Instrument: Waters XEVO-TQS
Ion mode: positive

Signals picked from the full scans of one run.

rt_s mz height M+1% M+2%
252 74.258 5.0e6 - -
252 140.375 4.6e6 - -
253 97.876 4.5e6 - -
254 282.851 4.7e6 - -
254 122.326 4.4e6 - -
255 123.734 5.1e6 - -
255 60.945 4.9e6 - -
255 117.781 4.6e6 - -
255 97.620 3.9e6 - -
257 123.798 4.3e6 - -
260 97.812 4.4e6 - -
260 144.664 4.0e6 - -
261 180.378 5.3e6 - -
261 282.787 4.3e6 - -
262 157.337 4.4e6 - -
262 184.283 4.2e6 - -
265 199.452 4.1e6 - -
265 144.728 3.9e6 - -
266 123.990 4.4e6 - -
268 165.273 5.1e6 - -
268 192.667 4.9e6 - -
268 199.132 4.2e6 - -
272 200.156 5.6e6 - -
273 60.625 4.6e6 - -
273 141.399 3.9e6 - -
273 192.603 3.9e6 - -
274 164.377 4.2e6 - -
275 123.926 5.2e6 - -
276 122.326 4.0e6 - -
276 123.862 3.9e6 - -
277 127.894 4.9e6 - -
279 282.723 5.2e6 - -
279 117.973 5.2e6 - -
279 123.670 4.1e6 - -
279 143.960 4.0e6 - -
281 143.191 4.3e6 - -
281 143.832 3.9e6 - -
282 282.787 4.4e6 - -
282 97.748 4.3e6 - -
283 144.664 4.0e6 - -
